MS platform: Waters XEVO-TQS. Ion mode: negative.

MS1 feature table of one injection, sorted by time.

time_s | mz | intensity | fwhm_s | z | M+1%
265 | 223.621 | 3.4e6 | 29 | - | -
265 | 223.685 | 3.3e6 | 26 | - | -
265 | 210.625 | 3.3e6 | 18 | - | -
265 | 312.222 | 3.3e6 | 16 | - | -
265 | 301.723 | 3.0e6 | 18 | - | -
265 | 62.091 | 2.9e6 | 16 | - | -
265 | 312.990 | 2.8e6 | 16 | - | -
265 | 127.845 | 2.6e6 | 40 | - | -
265 | 62.219 | 2.5e6 | 13 | - | -
265 | 284.566 | 2.3e6 | 16 | - | -
265 | 127.909 | 2.2e6 | 16 | - | -
265 | 146.923 | 1.9e6 | 16 | - | -
265 | 221.828 | 1.6e6 | 13 | - | -
267 | 215.170 | 6.2e6 | 21 | - | -
267 | 204.287 | 4.0e6 | 21 | - | -
267 | 294.745 | 3.9e6 | 11 | - | -
267 | 296.730 | 3.5e6 | 18 | - | -
267 | 314.526 | 3.4e6 | 11 | - | -
267 | 294.553 | 3.3e6 | 18 | - | -
267 | 294.873 | 3.3e6 | 18 | - | -
267 | 298.778 | 3.1e6 | 40 | - | -
267 | 314.654 | 2.9e6 | 11 | - | -
267 | 255.886 | 1.7e6 | 13 | - | -
275 | 306.332 | 1.0e7 | 16 | - | -
275 | 306.396 | 9.7e6 | 13 | - | -
275 | 304.284 | 9.4e6 | 18 | - | -
275 | 471.234 | 8.4e6 | 13 | - | -
275 | 389.297 | 6.8e6 | 13 | - | -
275 | 306.460 | 6.6e6 | 13 | - | -
275 | 553.424 | 5.6e6 | 11 | - | -
275 | 306.908 | 5.3e6 | 11 | - | -
275 | 223.493 | 4.9e6 | 21 | - | -
275 | 306.716 | 4.2e6 | 11 | - | -
278 | 635.164 | 1.4e7 | 13 | - | -
278 | 553.040 | 1.4e7 | 13 | - | -
278 | 798.831 | 1.4e7 | 13 | - | -
278 | 635.100 | 1.3e7 | 13 | - | -
278 | 389.104 | 1.3e7 | 13 | - | -
278 | 388.912 | 1.3e7 | 13 | - | -
278 | 471.106 | 1.3e7 | 13 | - | -
278 | 799.023 | 1.3e7 | 13 | - | -
278 | 470.721 | 1.3e7 | 13 | - | -
278 | 798.895 | 1.3e7 | 11 | - | -
278 | 388.656 | 1.3e7 | 13 | - | -
278 | 471.042 | 1.3e7 | 13 | - | -
278 | 388.592 | 1.3e7 | 13 | - | -
278 | 553.168 | 1.2e7 | 11 | - | -
278 | 388.848 | 1.2e7 | 13 | - | -
278 | 553.104 | 1.2e7 | 13 | - | -
278 | 635.228 | 1.2e7 | 11 | - | -
278 | 142.058 | 1.2e7 | 16 | - | -
278 | 388.976 | 1.2e7 | 13 | - | -
278 | 717.222 | 1.2e7 | 11 | - | -
278 | 389.040 | 1.1e7 | 16 | - | -
278 | 388.784 | 1.1e7 | 13 | - | -
278 | 388.528 | 1.1e7 | 16 | - | -
278 | 798.767 | 1.1e7 | 11 | - | -
278 | 223.429 | 9.7e6 | 21 | - | -
278 | 717.286 | 9.3e6 | 11 | - | -
278 | 553.296 | 9.0e6 | 13 | - | -
278 | 389.233 | 8.9e6 | 13 | - | -
278 | 635.292 | 8.0e6 | 11 | - | -
278 | 471.298 | 7.7e6 | 11 | - | -
278 | 553.232 | 7.3e6 | 11 | - | -
278 | 799.215 | 6.5e6 | 11 | - | -
278 | 389.361 | 6.4e6 | 11 | - | -
278 | 306.524 | 5.5e6 | 13 | - | -
278 | 307.293 | 4.0e6 | 11 | - | -
278 | 224.005 | 3.5e6 | 26 | - | -
278 | 307.228 | 3.5e6 | 11 | - | -
280 | 306.268 | 1.4e7 | 16 | - | -
280 | 141.994 | 1.3e7 | 18 | - | -
280 | 470.785 | 1.2e7 | 13 | - | -
280 | 471.170 | 1.1e7 | 11 | - | -
280 | 389.169 | 9.8e6 | 11 | - | -
280 | 388.720 | 9.3e6 | 16 | - | -
280 | 471.362 | 6.6e6 | 11 | - | -
280 | 223.813 | 4.8e6 | 24 | - | -
283 | 657.055 | 9.4e6 | 21 | - | -
283 | 574.931 | 8.5e6 | 18 | - | -
283 | 739.177 | 7.7e6 | 18 | - | -
283 | 141.545 | 7.6e6 | 18 | - | -
283 | 738.217 | 7.4e6 | 21 | - | -
283 | 142.314 | 7.1e6 | 18 | - | -
283 | 657.183 | 6.5e6 | 18 | - | -
283 | 492.550 | 4.8e6 | 29 | - | -
283 | 492.678 | 3.5e6 | 26 | - | -
286 | 820.465 | 1.3e7 | 11 | - | -
286 | 738.793 | 1.3e7 | 11 | - | -
286 | 738.857 | 1.3e7 | 11 | - | -
286 | 738.729 | 1.2e7 | 11 | - | -
286 | 820.401 | 1.2e7 | 13 | - | -
286 | 820.721 | 1.2e7 | 11 | - | -
286 | 738.601 | 1.2e7 | 11 | - | -
286 | 738.985 | 1.2e7 | 11 | - | -
286 | 738.921 | 1.2e7 | 13 | - | -
286 | 820.785 | 1.2e7 | 8 | - | -
286 | 820.529 | 1.2e7 | 11 | - | -
286 | 820.849 | 1.2e7 | 11 | - | -
286 | 738.409 | 1.1e7 | 13 | - | -
286 | 738.665 | 1.1e7 | 11 | - | -
286 | 820.657 | 1.1e7 | 11 | - | -
286 | 656.799 | 1.1e7 | 11 | - | -
286 | 656.927 | 1.0e7 | 13 | - | -
286 | 656.991 | 1.0e7 | 11 | - | -
286 | 738.473 | 1.0e7 | 11 | - | -
286 | 738.345 | 1.0e7 | 13 | - | -
286 | 656.863 | 9.6e6 | 18 | - | -
286 | 656.735 | 9.5e6 | 13 | - | -
286 | 820.593 | 9.3e6 | 11 | - | -
286 | 820.977 | 9.1e6 | 11 | - | -
286 | 821.105 | 9.1e6 | 11 | - | -
286 | 738.281 | 8.8e6 | 18 | - | -
286 | 738.537 | 8.8e6 | 16 | - | -
286 | 656.671 | 8.8e6 | 16 | - | -
286 | 574.611 | 8.5e6 | 13 | - | -
286 | 574.803 | 8.3e6 | 13 | - | -
286 | 820.273 | 8.2e6 | 11 | - | -
286 | 739.049 | 8.1e6 | 11 | - | -
286 | 656.415 | 8.1e6 | 13 | - | -
286 | 739.113 | 8.1e6 | 18 | - | -
286 | 656.607 | 8.0e6 | 13 | - | -
286 | 821.041 | 8.0e6 | 21 | - | -
286 | 142.250 | 7.6e6 | 21 | - | -
286 | 821.233 | 7.5e6 | 18 | - | -
286 | 656.479 | 7.4e6 | 13 | - | -
286 | 574.675 | 7.3e6 | 21 | - | -
286 | 574.995 | 7.2e6 | 13 | - | -
286 | 345.062 | 7.2e6 | 16 | - | -
286 | 344.870 | 7.2e6 | 13 | - | -
286 | 656.351 | 7.0e6 | 21 | - | -
286 | 574.739 | 6.8e6 | 26 | - | -
286 | 574.867 | 6.7e6 | 24 | - | -
286 | 508.808 | 6.3e6 | 8 | - | -
286 | 574.483 | 6.3e6 | 21 | - | -
286 | 820.209 | 6.3e6 | 16 | - | -
286 | 344.998 | 6.2e6 | 16 | - | -
286 | 657.119 | 6.0e6 | 21 | - | -
286 | 508.873 | 5.7e6 | 16 | - | -
286 | 344.614 | 5.6e6 | 11 | - | -
286 | 426.937 | 5.6e6 | 13 | - | -
286 | 820.145 | 5.5e6 | 16 | - | -
286 | 427.065 | 5.4e6 | 16 | - | -
286 | 575.123 | 5.4e6 | 21 | - | -
286 | 426.681 | 5.4e6 | 13 | - | -
286 | 410.933 | 5.3e6 | 13 | - | -
286 | 345.126 | 4.9e6 | 16 | - | -
286 | 574.355 | 4.9e6 | 21 | - | -
286 | 426.745 | 4.9e6 | 16 | - | -
286 | 821.361 | 4.7e6 | 16 | - | -
286 | 410.549 | 4.6e6 | 16 | - | -
286 | 492.742 | 4.6e6 | 11 | - | -
286 | 224.069 | 4.2e6 | 26 | - | -
286 | 508.616 | 3.8e6 | 16 | - | -
286 | 493.062 | 3.8e6 | 16 | - | -
286 | 411.125 | 3.7e6 | 18 | - | -
286 | 821.297 | 3.7e6 | 16 | - | -
286 | 410.421 | 3.6e6 | 21 | - | -
286 | 508.552 | 3.2e6 | 13 | - | -
286 | 410.357 | 3.0e6 | 13 | - | -
288 | 426.809 | 5.8e6 | 18 | - | -
288 | 427.001 | 5.5e6 | 21 | - | -
288 | 574.419 | 5.3e6 | 21 | - | -
288 | 344.742 | 5.3e6 | 16 | - | -
288 | 344.550 | 4.9e6 | 16 | - | -
288 | 344.678 | 4.9e6 | 21 | - | -
288 | 344.486 | 4.4e6 | 13 | - | -
288 | 508.937 | 4.3e6 | 11 | - | -
288 | 411.061 | 4.1e6 | 13 | - | -
288 | 427.193 | 3.9e6 | 16 | - | -
288 | 411.189 | 3.2e6 | 18 | - | -
291 | 410.613 | 5.4e6 | 8 | - | -
291 | 344.806 | 4.7e6 | 16 | - | -
291 | 364.971 | 3.0e6 | 24 | - | -
291 | 364.843 | 2.4e6 | 34 | - | -
294 | 365.163 | 3.4e6 | 16 | - | -
296 | 117.089 | 1.2e7 | 105 | - | -
296 | 178.934 | 7.1e6 | 42 | - | -
296 | 329.122 | 2.9e6 | 16 | - | -
299 | 282.838 | 1.1e7 | 105 | - | -
299 | 282.774 | 8.2e6 | 103 | - | -
299 | 179.126 | 5.3e6 | 63 | - | -
299 | 151.213 | 3.7e6 | 55 | - | -
299 | 283.734 | 2.9e6 | 47 | - | -
299 | 298.842 | 2.8e6 | 40 | - | -
302 | 117.217 | 9.0e6 | 100 | - | -
302 | 282.902 | 8.6e6 | 100 | - | -
302 | 123.875 | 7.6e6 | 153 | - | -
302 | 178.806 | 6.7e6 | 42 | - | -
302 | 178.998 | 6.4e6 | 74 | - | -
302 | 179.190 | 5.6e6 | 58 | - | -
302 | 325.025 | 5.2e6 | 21 | - | -
302 | 123.427 | 4.9e6 | 79 | - | -
302 | 178.550 | 4.4e6 | 42 | - | -
302 | 179.318 | 4.2e6 | 55 | - | -
302 | 150.765 | 3.5e6 | 61 | - | -
302 | 124.259 | 3.0e6 | 50 | - | -
302 | 181.047 | 2.2e6 | 24 | - | -
304 | 178.870 | 6.8e6 | 45 | - | -
304 | 201.150 | 4.8e6 | 97 | - | -
